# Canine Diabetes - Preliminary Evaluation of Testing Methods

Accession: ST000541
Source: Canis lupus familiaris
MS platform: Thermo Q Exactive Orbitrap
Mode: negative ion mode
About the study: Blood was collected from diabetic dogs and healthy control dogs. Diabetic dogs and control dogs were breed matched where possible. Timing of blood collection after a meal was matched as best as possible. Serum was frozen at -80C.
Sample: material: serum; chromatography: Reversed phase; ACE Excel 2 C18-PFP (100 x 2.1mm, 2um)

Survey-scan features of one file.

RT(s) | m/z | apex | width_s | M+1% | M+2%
25 | 89.0238 | 1.3e5 | 28 | - | -
25 | 186.9648 | 1.4e5 | 31 | - | -
26 | 92.0066 | 1.6e5 | 3 | - | -
26 | 118.9986 | 5.9e5 | 33 | - | -
26 | 96.9598 | 1.3e5 | 25 | - | -
26 | 100.9879 | 9.4e4 | 3 | - | -
26 | 127.0150 | 7.7e4 | 34 | - | -
27 | 87.0084 | 3.0e5 | 32 | - | -
27 | 92.9743 | 7.2e4 | 30 | - | -
28 | 100.9879 | 8.7e4 | 2 | - | -
28 | 92.0066 | 1.6e5 | 7 | - | -
30 | 178.9834 | 2.2e5 | 26 | - | -
30 | 100.9879 | 1.1e5 | 3 | - | -
30 | 88.8990 | 9.7e4 | 3 | - | -
30 | 89.0750 | 1.1e5 | 2 | - | -
30 | 196.9206 | 8.4e4 | 32 | - | -
31 | 88.9014 | 7.5e4 | 2 | - | -
31 | 221.9407 | 8.0e4 | 32 | - | -
32 | 134.9939 | 1.6e5 | 31 | - | -
32 | 89.0107 | 1.5e5 | 3 | - | -
33 | 222.9357 | 1.1e5 | 32 | - | -
33 | 257.8190 | 8.1e4 | 30 | - | -
33 | 232.9744 | 1.3e5 | 28 | - | -
33 | 232.9027 | 3.7e5 | 31 | - | -
33 | 322.8978 | 2.1e5 | 31 | 12 | -
34 | 188.9129 | 3.5e5 | 32 | - | -
34 | 197.8079 | 2.6e5 | 3 | - | -
34 | 195.8109 | 2.2e5 | 3 | - | -
34 | 199.8050 | 1.3e5 | 3 | - | -
34 | 160.9179 | 7.1e4 | 31 | - | -
34 | 205.8396 | 8.5e4 | 4 | - | -
34 | 204.9795 | 1.1e5 | 26 | - | -
34 | 207.8367 | 8.7e4 | 4 | - | -
34 | 314.9195 | 7.7e4 | 5 | - | -
35 | 298.9166 | 2.8e5 | 24 | - | -
35 | 320.8856 | 7.5e4 | 3 | - | -
35 | 230.9367 | 7.3e4 | 5 | - | -
35 | 176.9619 | 4.6e5 | 5 | - | -
35 | 92.0067 | 1.6e5 | 5 | - | -
35 | 134.8654 | 1.5e5 | 3 | - | -
35 | 280.9407 | 9.3e4 | 3 | - | -
36 | 164.9272 | 5.6e5 | 3 | 2 | 33
36 | 156.9629 | 3.7e5 | 3 | 13 | 17
36 | 290.9481 | 3.3e5 | 3 | 18 | 14
36 | 216.9298 | 3.0e5 | 3 | 6 | -
36 | 89.0239 | 1.2e5 | 5 | - | -
36 | 256.9551 | 2.1e5 | 4 | 8 | -
36 | 208.9170 | 1.3e5 | 4 | - | -
36 | 524.8633 | 1.0e5 | 2 | 7 | -
36 | 136.9323 | 9.9e4 | 3 | - | -
36 | 376.8876 | 7.2e4 | 3 | - | -
36 | 286.9206 | 7.1e4 | 2 | 23 | -
36 | 172.9404 | 6.5e5 | 3 | 4 | -
36 | 304.9141 | 5.3e5 | 2 | 6 | -
36 | 302.8983 | 2.4e5 | 2 | 6 | -
36 | 434.8690 | 1.1e5 | 2 | - | -
36 | 346.8881 | 1.1e5 | 3 | - | -
36 | 130.9837 | 1.0e5 | 3 | 16 | 16
36 | 176.8256 | 8.8e4 | 2 | - | -
36 | 148.9496 | 8.6e4 | 3 | - | -
36 | 144.9447 | 6.9e4 | 3 | - | -
36 | 288.9364 | 1.8e5 | 2 | 19 | -
36 | 150.9628 | 9.5e4 | 33 | - | -
36 | 240.8969 | 8.2e4 | 3 | - | -
36 | 294.8849 | 7.3e4 | 2 | - | -
37 | 206.9726 | 4.5e5 | 7 | 6 | -
37 | 418.9033 | 4.1e5 | 3 | 11 | -
37 | 132.8679 | 1.6e5 | 3 | - | -
37 | 88.9660 | 1.5e5 | 2 | - | -
37 | 180.8620 | 1.4e5 | 1 | - | -
37 | 136.8721 | 1.3e5 | 1 | - | -
37 | 372.9012 | 1.3e5 | 2 | - | -
37 | 204.9569 | 1.3e5 | 5 | - | -
37 | 134.8753 | 1.3e5 | 1 | - | -
37 | 328.9080 | 1.1e5 | 2 | - | -
37 | 182.8596 | 9.1e4 | 1 | - | -
37 | 370.8854 | 9.0e4 | 1 | - | -
37 | 240.9279 | 6.4e5 | 2 | 5 | -
37 | 228.9600 | 5.9e5 | 6 | - | -
37 | 150.9828 | 3.4e5 | 6 | - | -
37 | 146.9466 | 2.8e5 | 1 | - | -
37 | 284.9175 | 2.2e5 | 3 | 9 | -
37 | 440.8862 | 2.1e5 | 1 | - | -
37 | 530.8814 | 1.5e5 | 1 | - | -
37 | 286.9339 | 1.4e5 | 1 | - | -
37 | 232.9147 | 1.3e5 | 1 | - | -
37 | 330.9243 | 1.2e5 | 2 | - | -
37 | 352.9053 | 1.1e5 | 1 | - | -
37 | 224.9507 | 1.1e5 | 1 | - | -
37 | 148.9440 | 9.6e4 | 1 | - | -
37 | 396.8950 | 9.2e4 | 1 | - | -
37 | 300.9022 | 8.9e4 | 1 | - | -
37 | 93.0075 | 7.6e4 | 34 | - | -
37 | 84.9902 | 5.9e5 | 3 | - | -
37 | 308.9155 | 4.6e5 | 1 | 7 | -
37 | 376.9033 | 3.0e5 | 1 | - | -
37 | 226.9660 | 2.8e5 | 1 | 11 | -
37 | 340.9370 | 1.5e5 | 1 | - | -
37 | 236.9161 | 1.4e5 | 1 | - | -
37 | 164.9568 | 1.4e5 | 1 | - | -
37 | 374.8864 | 1.1e5 | 1 | - | -
37 | 172.9702 | 9.8e4 | 1 | - | -
37 | 508.8770 | 8.8e4 | 1 | - | -
37 | 222.9470 | 8.7e4 | 34 | - | -
37 | 125.8999 | 7.4e4 | 1 | - | -
37 | 211.9812 | 6.8e4 | 2 | - | -
37 | 574.8451 | 6.8e4 | 1 | - | -
37 | 268.9526 | 5.1e5 | 2 | 6 | -
37 | 334.9243 | 4.8e5 | 2 | 9 | -
37 | 514.8943 | 4.3e5 | 2 | - | -
37 | 128.9805 | 2.8e5 | 2 | - | -
37 | 362.9406 | 2.3e5 | 2 | 18 | 18
37 | 444.8913 | 2.2e5 | 1 | - | -
37 | 294.9532 | 2.2e5 | 2 | 16 | 17
37 | 512.8786 | 1.9e5 | 1 | - | -
37 | 178.9573 | 1.8e5 | 2 | - | -
37 | 123.9021 | 1.1e5 | 1 | - | -
37 | 184.9702 | 1.1e5 | 2 | - | -
37 | 716.8458 | 8.7e4 | 1 | - | -
37 | 714.8351 | 8.5e4 | 2 | - | -
37 | 140.9806 | 8.4e4 | 3 | - | -
37 | 336.9416 | 7.7e4 | 2 | - | -
37 | 498.9163 | 7.3e4 | 1 | - | -
37 | 244.9288 | 7.0e4 | 2 | - | -
37 | 536.8962 | 5.6e5 | 1 | 15 | -
37 | 358.9222 | 5.5e5 | 2 | 8 | 12
37 | 380.9041 | 4.6e5 | 2 | 8 | -
37 | 448.8910 | 3.9e5 | 2 | 12 | -
37 | 582.8851 | 3.0e5 | 2 | - | -
37 | 446.8753 | 2.0e5 | 2 | - | -
37 | 718.8571 | 1.8e5 | 2 | - | -
37 | 786.8399 | 1.3e5 | 2 | - | -
37 | 378.8887 | 1.0e5 | 2 | - | -
37 | 394.8910 | 9.8e4 | 2 | - | -
37 | 784.8266 | 8.9e4 | 1 | - | -
37 | 651.8664 | 7.3e4 | 1 | - | -
37 | 852.8187 | 6.8e4 | 1 | - | -
38 | 648.8756 | 5.3e5 | 1 | 14 | 40
38 | 516.8778 | 3.2e5 | 2 | 20 | -
38 | 114.9361 | 2.6e5 | 1 | - | -
38 | 652.8545 | 2.4e5 | 2 | 51 | -
38 | 720.8448 | 2.1e5 | 2 | - | -
38 | 292.9508 | 1.6e5 | 3 | - | -
38 | 116.9344 | 1.2e5 | 1 | - | -
38 | 823.8420 | 1.2e5 | 2 | - | -
38 | 854.8256 | 1.2e5 | 1 | - | -
38 | 584.8655 | 2.8e5 | 2 | 36 | -
38 | 788.8329 | 1.8e5 | 2 | - | -
38 | 721.8579 | 1.8e5 | 2 | - | -
38 | 856.8203 | 1.6e5 | 2 | - | -
38 | 857.8347 | 1.3e5 | 2 | - | -
38 | 620.8768 | 1.2e5 | 1 | - | -
38 | 924.8079 | 1.2e5 | 2 | 84 | -
38 | 687.8634 | 1.2e5 | 2 | - | -
38 | 619.8703 | 9.2e4 | 1 | - | -
38 | 155.9915 | 9.0e4 | 3 | - | -
38 | 822.8320 | 7.4e4 | 1 | - | -
38 | 685.8541 | 7.0e4 | 1 | - | -
38 | 402.9112 | 2.9e5 | 2 | - | -
38 | 689.8718 | 2.7e5 | 2 | - | -
38 | 789.8464 | 1.6e5 | 2 | - | -
38 | 755.8544 | 1.5e5 | 2 | 67 | -
38 | 490.8655 | 1.4e5 | 2 | - | -
38 | 688.8648 | 1.2e5 | 2 | - | -
38 | 514.8591 | 1.0e5 | 1 | 42 | -
38 | 787.8380 | 1.0e5 | 1 | - | -
38 | 994.8084 | 9.6e4 | 2 | 42 | -
38 | 558.8841 | 9.2e4 | 2 | - | -
38 | 760.8523 | 8.9e4 | 1 | - | -
38 | 670.8510 | 8.8e4 | 2 | - | -
38 | 582.8457 | 8.2e4 | 1 | - | -
38 | 618.8628 | 7.0e4 | 2 | - | -
38 | 654.8694 | 6.3e5 | 2 | 43 | -
38 | 722.8572 | 5.3e5 | 2 | 59 | -
38 | 790.8447 | 4.3e5 | 2 | 68 | -
38 | 725.8762 | 4.1e5 | 2 | 29 | -
38 | 858.8320 | 3.6e5 | 2 | 54 | -
38 | 962.8279 | 3.5e5 | 2 | 14 | -
38 | 926.8210 | 2.5e5 | 2 | 63 | -
38 | 757.8587 | 2.3e5 | 2 | - | -
38 | 622.8911 | 2.2e5 | 2 | - | -
38 | 825.8463 | 2.1e5 | 2 | - | -
38 | 621.8838 | 1.5e5 | 2 | - | -
38 | 961.8201 | 1.1e5 | 2 | - | -
38 | 891.8310 | 1.0e5 | 2 | - | -
38 | 724.3654 | 9.1e4 | 1 | - | -
38 | 758.3615 | 8.3e4 | 1 | - | -
38 | 602.8464 | 8.0e4 | 2 | - | -
38 | 959.8189 | 7.4e4 | 1 | 63 | -
38 | 892.8233 | 7.1e4 | 2 | - | -
38 | 759.3679 | 3.0e5 | 2 | 48 | -
38 | 996.8221 | 2.8e5 | 2 | - | -
38 | 691.3808 | 2.2e5 | 2 | - | -
38 | 929.3363 | 1.7e5 | 2 | 105 | -
38 | 963.3279 | 1.2e5 | 1 | - | -
38 | 824.8381 | 1.0e5 | 2 | - | -
38 | 792.3545 | 9.1e4 | 2 | - | -
39 | 894.8413 | 5.1e5 | 2 | 17 | -
39 | 834.8412 | 2.7e5 | 1 | 20 | -
39 | 800.8478 | 2.3e5 | 1 | - | -
